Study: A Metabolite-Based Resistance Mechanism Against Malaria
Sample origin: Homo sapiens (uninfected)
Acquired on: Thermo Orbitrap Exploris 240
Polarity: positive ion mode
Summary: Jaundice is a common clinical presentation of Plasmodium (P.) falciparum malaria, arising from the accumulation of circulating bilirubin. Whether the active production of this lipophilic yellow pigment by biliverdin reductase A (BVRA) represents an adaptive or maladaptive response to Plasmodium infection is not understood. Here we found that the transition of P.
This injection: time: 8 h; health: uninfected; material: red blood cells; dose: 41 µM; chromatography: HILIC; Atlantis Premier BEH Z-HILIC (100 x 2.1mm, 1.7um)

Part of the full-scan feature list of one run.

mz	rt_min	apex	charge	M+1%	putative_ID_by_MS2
60.0443	0.02	6.8e5	-	-
74.0963	0.04	1.4e7	-	-
74.0963	0.06	1.8e7	-	-
60.0443	0.24	6.7e5	-	-
74.0963	0.33	2.3e6	-	-
74.0963	0.37	2.4e6	-	-
708.5103	0.72	1.2e6	1	49
74.0963	0.73	2.7e6	-	-
507.3680	0.75	9.9e5	2	48
614.4826	0.75	9.8e5	1	32
529.3812	0.75	8.6e5	2	49
551.3943	0.75	8.2e5	2	59
485.3551	0.75	8.0e5	2	49
463.3421	0.75	7.4e5	2	40
378.3572	0.75	7.3e5	1	23
595.4204	0.75	6.8e5	2	87
350.3260	0.76	3.0e6	1	20
512.4148	0.76	1.2e6	1	30
556.4408	0.76	1.1e6	1	37
570.4566	0.76	9.9e5	1	35
468.3886	0.76	9.3e5	1	27
600.4671	0.76	8.8e5	1	37
526.4304	0.76	8.4e5	1	32
424.3627	0.76	8.3e5	1	29
573.4071	0.76	8.0e5	2	63
394.3522	0.76	7.3e5	1	26	C21H48NO5+
482.4044	0.76	7.3e5	1	30	C25H56NO7+
644.4932	0.76	7.2e5	1	34	C32H70NO11+
333.2994	0.76	7.2e5	1	23
336.3103	0.76	6.9e5	1	26
380.3366	0.76	6.9e5	1	20
460.2686	0.78	7.3e7	1	29
432.2374	0.78	6.4e7	1	27
415.2109	0.78	3.6e7	1	26
473.2638	0.78	4.9e6	1	28
486.2647	0.78	3.9e6	1	25
453.1667	0.78	3.7e6	1	27
459.2481	0.78	3.2e6	1	40
437.1927	0.78	1.8e6	1	23
488.2998	0.78	1.8e6	1	29
458.2336	0.78	1.7e6	1	31
281.1379	0.78	1.1e6	1	14	C15H21O5+
485.2686	0.78	9.5e5	-	-
60.0443	0.78	9.5e5	-	-
846.4407	0.78	8.7e5	1	59
329.1491	0.78	7.7e5	1	23
98.0962	0.83	5.6e6	1	7	C6H12N+
74.0963	0.83	2.4e6	-	-
347.1596	0.83	2.0e6	1	20	C18H23N2O5+
361.1753	0.83	9.8e5	1	28
384.2950	0.83	7.5e5	1	23
166.0859	0.84	3.9e6	1	8	C9H12NO2+
212.0914	0.84	2.3e6	1	11	C10H14NO4+
309.2267	0.84	1.3e6	1	18	C15H33O6+
345.1439	0.84	7.8e5	-	-	C18H21N2O5+
251.1849	0.87	4.3e6	1	14
224.0914	0.87	1.0e6	1	11	C11H14NO4+
196.0965	0.87	9.7e5	1	13	C10H14NO3+
426.3571	0.89	2.7e7	1	27	C25H48NO4+
428.3726	0.89	7.1e6	1	28
315.1335	0.89	6.6e6	1	19	C17H19N2O4+
256.1176	0.89	3.9e6	1	13	C12H18NO5+
414.3572	0.89	2.4e6	1	24	CAR 17:0, C24H47NO4 [M+H]+
259.2012	0.89	1.5e6	1	14
400.3415	0.90	3.4e7	1	24	C23H46NO4+
424.3415	0.90	5.8e6	1	27	C25H46NO4+
333.1440	0.90	3.5e6	1	16	C17H21N2O5+
398.3259	0.90	2.4e6	1	25	CAR 16:1, C23H43NO4 [M+H]+
301.1178	0.90	1.9e6	1	17	C16H17N2O4+
372.3102	0.92	3.5e6	1	22
74.0963	0.92	2.4e6	-	-
386.3260	0.92	2.0e6	1	27	CAR 15:0, C22H43NO4 [M+H]+
406.3520	0.92	1.9e6	1	20
314.2169	0.92	9.9e5	-	-
318.2997	0.93	2.0e7	1	20
362.3260	0.93	7.4e6	1	21	C20H44NO4+
615.1786	0.93	1.7e6	1	36
440.3364	0.93	9.8e5	1	28	CAR 18:2;O, C25H45NO5 [M+H]+
209.1381	0.93	8.6e5	-	-
496.3390	0.95	3.3e7	1	26	LPC 16:0, C24H50NO7P [M+H]+
130.1588	0.95	2.4e7	-	-
239.1486	0.95	2.2e7	1	10
300.2012	0.95	1.8e7	1	11
274.2737	0.95	1.7e7	1	18
524.3702	0.95	1.4e7	1	27	LPC 18:0, C26H54NO7P [M+H]+
256.1751	0.95	8.4e6	-	-
283.1747	0.95	6.2e6	-	-
344.2273	0.95	5.8e6	-	-	C14H30O8 [M+NH4]+
522.3545	0.95	5.6e6	1	30
529.3984	0.95	4.8e6	1	28
242.2224	0.95	3.8e6	-	-	C13H28N3O+
388.2536	0.95	2.6e6	1	15
361.1389	0.95	2.4e6	1	26	C18H21N2O6+
258.2172	0.95	2.4e6	-	-
466.3285	0.95	2.2e6	1	19	C23H49NO6P+
227.2115	0.95	2.1e6	-	-
510.3546	0.95	1.8e6	-	-
432.2797	0.95	1.7e6	-	-
480.3440	0.95	1.7e6	-	-	C24H51NO6P+
476.3059	0.95	1.5e6	-	-
482.3235	0.95	1.3e6	-	-
482.3597	0.95	1.3e6	-	-
319.1284	0.95	1.3e6	-	-
230.2475	0.95	1.2e6	1	16
321.1305	0.95	1.1e6	-	-
284.2064	0.95	1.1e6	-	-
246.2424	0.95	1.1e6	-	-
198.0758	0.95	9.7e5	-	-
172.2057	0.95	8.1e5	-	-	C11H26N+
494.3233	0.95	7.9e5	-	-
182.9849	0.95	6.9e5	-	-
258.0969	0.95	6.8e5	-	-
243.2064	0.95	6.8e5	-	-
195.1224	0.96	1.4e7	1	8
114.0911	0.96	2.0e6	-	-
184.9852	0.96	1.1e6	-	-
212.1489	0.96	9.0e5	-	-
111.0914	0.98	1.1e6	-	-	C6H11N2+
217.1043	1.02	1.4e6	1	9
240.1802	1.06	2.4e6	1	10
182.0809	1.06	7.1e5	1	11	C9H12NO3+
79.0211	1.07	3.2e6	-	-
79.0210	1.10	8.1e6	-	-
79.0210	1.12	8.7e6	-	-
74.0963	1.12	4.6e6	1	5
79.0210	1.16	1.1e7	-	-
79.0210	1.18	1.3e7	-	-
74.0963	1.18	5.2e6	-	-
79.0210	1.20	1.7e7	-	-
111.0914	1.20	1.1e6	-	-	C6H11N2+
79.0210	1.24	2.8e7	1	2
79.0210	1.27	3.2e7	1	0
79.0210	1.30	3.4e7	1	0
79.0211	1.33	3.3e7	1	2
74.0963	1.33	5.1e6	-	-
332.3306	1.35	4.1e6	1	26	C23H42N [M]+
195.1224	1.36	1.1e6	-	-
304.2994	1.38	1.8e6	1	21	C21H38N [M]+
300.2012	1.38	1.3e6	1	11
400.3415	1.40	9.6e6	1	26	C23H46NO4+
426.3572	1.40	4.9e6	1	26	C25H48NO4+
258.0969	1.40	3.6e6	-	-	C11H16NO6+
361.1389	1.40	1.3e6	1	23
424.3416	1.40	1.2e6	1	28	C25H46NO4+
428.3727	1.40	1.2e6	1	28
372.3103	1.40	1.0e6	-	-
130.1588	1.41	5.1e6	1	10
239.1486	1.41	4.1e6	1	11
256.1751	1.41	1.7e6	1	9
284.2063	1.41	1.5e6	1	13
274.2737	1.41	8.2e5	1	18
79.0210	1.43	4.2e7	1	2
195.1223	1.44	6.4e6	1	9
240.1801	1.44	2.8e6	1	10
79.0210	1.47	4.4e7	-	-
81.0168	1.47	2.1e6	-	-
68.4643	1.47	1.3e6	-	-
79.0210	1.49	4.6e7	-	-
68.5758	1.49	6.7e5	-	-
79.0210	1.52	6.4e7	1	1
616.1754	1.52	5.5e7	1	39
614.1801	1.52	3.4e6	1	38
657.2021	1.52	1.2e6	1	43
707.2386	1.52	1.0e6	1	41
68.4644	1.53	2.3e6	-	-
700.1366	1.53	7.0e5	1	42
79.0210	1.55	3.8e8	1	0
694.1893	1.55	1.7e7	1	41
361.1389	1.55	1.0e7	1	20	C18H21N2O6+
496.3389	1.55	8.5e6	1	27	LPC 16:0, C24H50NO7P [M+H]+
123.0551	1.55	8.0e6	1	6
80.0243	1.55	7.9e6	1	8
157.0349	1.55	6.7e6	-	-
97.0394	1.55	3.5e6	-	-	C4H5N2O+
201.1383	1.55	3.4e6	-	-	C13H17N2+
524.3701	1.55	3.3e6	1	29	LPC 18:0, C26H54NO7P [M+H]+
80.0203	1.55	3.0e6	-	-
319.1283	1.55	2.4e6	-	-
258.2172	1.55	1.9e6	-	-
522.3544	1.55	1.5e6	1	24	LPC 18:1, C26H52NO7P [M+H]+
301.1178	1.55	1.2e6	-	-	C16H17N2O4+
63.9975	1.55	1.2e6	-	-
347.1231	1.55	1.1e6	-	-
61.0105	1.55	1.1e6	-	-
692.1940	1.55	1.0e6	1	46
260.1852	1.55	1.0e6	1	9
242.2223	1.55	9.6e5	1	15
151.0963	1.55	9.5e5	-	-
261.1229	1.55	6.8e5	-	-	C14H17N2O3+
79.0210	1.56	1.6e8	1	0
529.3983	1.56	1.0e6	1	30
60.0442	1.58	8.8e5	-	-
684.1628	1.59	1.1e6	1	37
79.0210	1.61	6.1e7	1	2
79.0210	1.64	5.0e7	1	3
68.4644	1.64	1.3e6	-	-
220.1176	1.72	1.4e6	1	8	C9H18NO5+
81.0168	1.72	1.2e6	-	-
169.0686	1.81	7.8e5	1	5
168.0653	1.84	8.7e6	1	0	C8H10NO3+
